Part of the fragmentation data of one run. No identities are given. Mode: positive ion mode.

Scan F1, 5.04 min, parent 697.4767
514.4604 (57)
638.4531 (100)
695.3052 (2)

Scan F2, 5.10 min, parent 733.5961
184.0734 (25)
675.5444 (100)
733.5864 (23)

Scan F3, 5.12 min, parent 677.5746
184.0735 (100)
185.0765 (33)
186.0780 (17)
659.5436 (4)

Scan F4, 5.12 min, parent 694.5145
119.0866 (3)
184.0745 (9)
409.2982 (3)
413.2657 (4)
414.2697 (5)
416.2813 (4)
448.7780 (5)
474.4581 (5)
492.4799 (2)
492.4964 (2)
543.3757 (2)
579.5347 (100)
664.9708 (4)
664.9963 (2)
676.4575 (2)
677.3994 (2)
677.4377 (26)
677.4839 (2)
677.5721 (3)

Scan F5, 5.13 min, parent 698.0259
86.0972 (4)
146.9814 (3)
450.3149 (2)
474.4658 (3)
514.4605 (72)
515.4554 (19)
638.4540 (100)
639.4606 (32)
698.0218 (6)

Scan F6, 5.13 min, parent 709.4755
59.0617 (25)
88.1120 (29)
89.1174 (7)
184.0700 (29)
313.2659 (13)
313.2805 (21)
314.2790 (38)
319.1140 (7)
430.2381 (11)
524.4494 (9)
524.4810 (100)
526.4606 (24)
550.4766 (33)
621.3049 (6)
650.4451 (41)
707.2638 (14)

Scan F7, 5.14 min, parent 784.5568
184.0724 (8)
308.3036 (1)
310.2362 (1)
339.2953 (2)
341.2975 (1)
413.2550 (1)
414.2656 (1)
490.2945 (1)
599.4741 (1)
599.5027 (4)
601.4672 (1)
625.5204 (11)
643.5272 (9)
684.5595 (1)
700.4749 (1)
702.5007 (2)
725.4523 (2)
725.5079 (1)
726.4674 (1)
726.5114 (9)
740.4737 (2)
766.5316 (12)
784.5513 (100)

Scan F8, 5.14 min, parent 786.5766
184.0730 (20)
645.5451 (4)
701.5015 (4)
728.5255 (84)
768.5588 (28)
786.5734 (100)

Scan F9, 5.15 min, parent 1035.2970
104.1060 (4)
184.0694 (13)
414.2898 (8)
450.2952 (18)
643.3033 (42)
678.5184 (32)
697.5135 (84)
698.5263 (27)
700.4945 (64)
701.4670 (5)
701.4969 (16)
724.4724 (11)
975.4539 (6)
1035.3005 (100)

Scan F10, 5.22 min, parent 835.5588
184.0755 (2)
219.1724 (8)
252.0622 (1)
308.1240 (4)
336.1841 (1)
336.1988 (1)
364.1857 (11)
492.4865 (1)
493.4735 (1)
493.4911 (1)
522.3522 (1)
523.3513 (1)
526.2920 (8)
575.5045 (2)
582.3557 (8)
650.5153 (1)
688.3597 (1)
688.3958 (3)
690.4932 (1)
723.5249 (1)
723.5587 (1)
744.4616 (2)
762.4351 (1)
775.4963 (1)
776.5827 (2)
777.5855 (25)
786.4875 (1)
800.5137 (1)
817.5774 (2)
817.6146 (1)
835.5571 (100)

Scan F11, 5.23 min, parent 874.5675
59.0610 (1)
184.0732 (2)
375.2888 (5)
382.1667 (1)
385.2714 (4)
518.1554 (3)
540.4581 (1)
575.4995 (9)
575.5319 (1)
576.5097 (1)
577.5154 (3)
597.4749 (2)
601.5219 (1)
603.5311 (4)
603.5573 (1)
620.4020 (1)
664.4550 (1)
666.3992 (1)
691.4702 (4)
691.5241 (1)
701.4942 (1)
728.5043 (2)
729.5356 (1)
733.5183 (1)
815.4636 (3)
816.5606 (2)
816.6108 (13)
829.5280 (3)
839.5110 (1)
856.5912 (2)
857.5202 (2)
857.5597 (1)
874.5684 (100)

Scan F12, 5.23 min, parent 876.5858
311.2574 (3)
339.2881 (2)
577.5172 (10)
599.5017 (100)
603.5353 (4)
859.5372 (17)
876.5785 (92)

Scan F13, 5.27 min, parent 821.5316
184.0702 (2)
219.1713 (3)
339.2906 (65)
350.1612 (2)
385.2748 (33)
387.2894 (2)
431.2484 (1)
540.4857 (2)
636.4880 (2)
649.5113 (4)
704.5220 (2)
704.5419 (2)
723.5389 (5)
723.5578 (2)
762.4995 (2)
763.5770 (3)
785.5040 (3)
786.4869 (2)
786.5286 (3)
803.4953 (3)
803.5217 (5)
803.5588 (2)
803.6052 (2)
821.5395 (100)

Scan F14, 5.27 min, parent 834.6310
184.0711 (9)
219.1789 (2)
362.1679 (3)
514.2881 (3)
522.3519 (3)
575.5171 (3)
649.5125 (21)
705.3851 (4)
705.4219 (2)
723.5450 (3)
743.4692 (6)
758.5541 (2)
771.4892 (4)
771.5280 (3)
776.5839 (100)
790.4792 (3)
799.5328 (4)
816.5601 (4)
817.4839 (4)
834.6261 (25)

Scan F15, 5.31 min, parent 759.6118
184.0726 (20)
363.2803 (4)
364.2988 (5)
516.4745 (3)
573.4703 (2)
574.4904 (16)
600.5051 (5)
600.5362 (2)
617.5005 (3)
618.5180 (14)
640.4534 (3)
699.5378 (12)
699.5678 (4)
701.5607 (100)

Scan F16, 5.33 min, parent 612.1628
207.0325 (15)
223.0665 (26)
265.0290 (2)
266.9899 (3)
267.0016 (5)
281.0495 (79)
281.0824 (3)
297.0820 (37)
299.0574 (7)
355.0706 (62)
371.0958 (4)
373.0707 (5)
373.0894 (8)
539.2797 (4)
595.1254 (16)
595.1547 (7)
612.1633 (100)

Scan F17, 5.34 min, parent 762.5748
184.0729 (15)
704.5237 (100)
762.5750 (26)

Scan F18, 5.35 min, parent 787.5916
184.0731 (13)
602.5257 (3)
628.5412 (4)
646.5458 (15)
704.5266 (6)
727.5112 (2)
728.5112 (5)
729.5262 (100)
769.5549 (3)

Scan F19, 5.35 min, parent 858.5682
59.0633 (1)
184.0712 (2)
283.0143 (1)
385.2759 (2)
576.5165 (1)
598.4850 (1)
599.4902 (1)
673.5213 (12)
695.4026 (1)
699.5448 (1)
776.4941 (1)
776.5340 (1)
798.4348 (1)
798.4858 (1)
798.5054 (1)
798.5181 (1)
800.5060 (1)
800.5766 (12)
827.5420 (1)
840.5749 (1)
841.4504 (1)
855.8072 (1)
858.5610 (100)

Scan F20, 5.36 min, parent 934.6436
219.1776 (1)
415.1758 (4)
471.2434 (6)
527.3011 (6)
563.2336 (3)
581.2123 (1)
581.2397 (4)
583.3546 (1)
591.5385 (1)
601.5067 (1)
619.2806 (3)
619.3113 (2)
637.3011 (8)
639.4378 (3)
675.3290 (1)
675.3660 (3)
693.3649 (12)
726.5103 (3)
726.5240 (1)
731.4103 (7)
731.4714 (1)
749.4294 (16)
749.4673 (1)
805.4730 (5)
805.5215 (1)
843.5573 (1)
861.5339 (3)
874.4783 (3)
874.5063 (2)
876.5663 (1)
899.4738 (1)
899.5980 (3)
899.7689 (1)
917.5855 (6)
929.2307 (1)
934.6387 (100)

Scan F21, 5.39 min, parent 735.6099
184.0734 (16)
313.2754 (2)
339.2912 (3)
340.2963 (3)
549.4861 (10)
550.4906 (100)
677.5576 (59)

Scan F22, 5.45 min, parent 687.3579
149.0233 (3)
205.0871 (2)
279.1604 (5)
391.2760 (3)
391.2982 (7)
392.2944 (13)
545.4546 (8)
546.4615 (100)

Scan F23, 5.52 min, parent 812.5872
184.0737 (12)
339.2892 (3)
340.2903 (4)
341.3015 (2)
625.5200 (11)
626.5220 (20)
627.5266 (92)
754.5378 (100)

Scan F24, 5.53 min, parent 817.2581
59.0632 (6)
184.0740 (23)
185.0786 (3)
219.1730 (13)
308.1239 (5)
337.2758 (6)
338.2747 (6)
339.2892 (40)
340.2930 (26)
363.2906 (34)
364.1898 (3)
364.2939 (34)
365.3053 (5)
366.3076 (5)
526.2874 (4)
576.2820 (3)
628.5267 (4)
628.5452 (3)
688.3958 (3)
730.5393 (100)
732.5425 (4)
744.4744 (17)
782.5076 (2)
782.5429 (9)
783.5806 (4)
799.5605 (3)
799.5839 (6)
800.5533 (41)
817.2580 (97)

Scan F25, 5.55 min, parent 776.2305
146.9786 (1)
147.0649 (1)
184.0720 (11)
207.0273 (2)
223.0624 (4)
266.9992 (3)
281.0497 (10)
297.0786 (3)
326.9662 (1)
341.0180 (10)
355.0720 (26)
371.0993 (29)
389.1163 (1)
415.0232 (1)
415.0420 (1)
429.0896 (16)
445.1202 (15)
503.1058 (11)
503.1466 (1)
519.1400 (3)
571.4733 (1)
593.4496 (6)
717.4445 (10)
717.5264 (1)
718.5353 (33)
730.5335 (14)
731.5428 (1)
732.5493 (1)
741.1955 (11)
752.5446 (1)
773.7490 (1)
776.2322 (100)

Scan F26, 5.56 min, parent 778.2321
184.0733 (45)
223.0619 (3)
281.0490 (6)
283.0515 (5)
325.2724 (12)
339.2888 (15)
341.0164 (4)
342.0206 (4)
343.0123 (3)
355.0707 (13)
356.0779 (8)
357.0680 (11)
371.1007 (9)
372.1013 (8)
373.0995 (12)
429.0808 (3)
430.0842 (5)
431.0859 (6)
445.1296 (4)
446.1143 (2)
447.1207 (10)
505.1060 (8)
521.1365 (3)
595.4669 (8)
637.4956 (3)
719.4679 (5)
719.5474 (5)
720.5489 (14)
727.1528 (3)
730.5250 (6)
730.5508 (6)
743.1951 (14)
752.5219 (4)
753.5198 (3)
761.5153 (3)
778.2255 (100)

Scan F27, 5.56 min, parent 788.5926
184.0723 (14)
730.5368 (100)
788.5913 (22)

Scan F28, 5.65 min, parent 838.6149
184.0731 (11)
653.5443 (2)
780.5553 (100)
838.6077 (31)

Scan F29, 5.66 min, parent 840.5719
184.0736 (6)
337.2751 (4)
339.2900 (100)
341.3059 (17)
361.2773 (3)
363.2921 (16)
365.3045 (3)
385.2749 (13)
387.2899 (73)
389.3043 (4)
651.5390 (7)
781.5594 (7)
782.5619 (60)
787.5282 (7)
805.5399 (24)
823.5520 (46)
840.5817 (83)

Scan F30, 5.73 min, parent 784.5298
184.0728 (33)
185.0750 (9)
186.0771 (7)
219.1752 (28)
313.2764 (5)
339.2915 (5)
341.3044 (3)
599.5046 (100)
601.5165 (4)
621.4905 (6)
625.5169 (15)
641.5151 (3)
643.5126 (58)
741.4524 (15)
766.5463 (19)
782.0573 (3)

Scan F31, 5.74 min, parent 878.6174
313.2734 (6)
601.5188 (100)
861.5502 (15)

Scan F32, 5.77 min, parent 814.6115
184.0723 (13)
629.5433 (3)
756.5547 (100)
814.6064 (28)

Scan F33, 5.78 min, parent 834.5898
184.0731 (12)
339.2847 (1)
465.2451 (1)
522.3262 (1)
563.3574 (2)
563.3811 (1)
576.3622 (1)
633.4326 (1)
647.4503 (1)
647.4764 (1)
649.5172 (26)
649.5764 (1)
674.4618 (1)
675.4360 (1)
675.4879 (4)
676.4592 (3)
703.4835 (1)
703.5870 (4)
704.4804 (1)
720.4734 (1)
776.5672 (1)
834.5814 (100)

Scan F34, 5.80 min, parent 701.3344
184.0738 (25)
285.2484 (4)
286.2426 (3)
519.4955 (3)
559.4828 (14)
560.4774 (100)

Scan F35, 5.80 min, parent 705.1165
86.0972 (2)
124.9998 (4)
184.0730 (100)
185.0760 (24)
186.0770 (4)
686.5638 (4)

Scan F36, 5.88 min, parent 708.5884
86.0979 (2)
125.0001 (5)
184.0731 (100)
185.0762 (55)
186.0778 (29)
706.2880 (8)

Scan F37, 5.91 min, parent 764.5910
184.0733 (16)
579.5259 (7)
623.5040 (12)
706.5398 (100)
764.5823 (29)

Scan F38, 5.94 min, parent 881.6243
184.0721 (9)
603.5338 (20)
604.5397 (100)
864.5748 (15)

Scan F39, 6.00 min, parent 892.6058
327.2917 (3)
385.2737 (3)
387.2840 (10)
391.3191 (11)
393.3397 (3)
615.5372 (100)
834.5834 (4)
874.6089 (2)
875.5687 (13)
875.6044 (4)
892.5946 (23)

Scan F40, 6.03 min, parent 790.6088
184.0730 (14)
732.5534 (100)
790.6060 (18)

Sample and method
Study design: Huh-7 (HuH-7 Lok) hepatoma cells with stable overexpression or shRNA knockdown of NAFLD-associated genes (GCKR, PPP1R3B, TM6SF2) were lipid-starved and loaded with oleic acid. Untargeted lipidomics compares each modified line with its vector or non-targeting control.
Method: positive mode QTOF lipidomics
Run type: pooled QC
Dataset: Metabolomics Workbench ST000678 - GNPS - Functional genomics study on Non Alcoholic fatty liver disease (NAFLD)
Tags: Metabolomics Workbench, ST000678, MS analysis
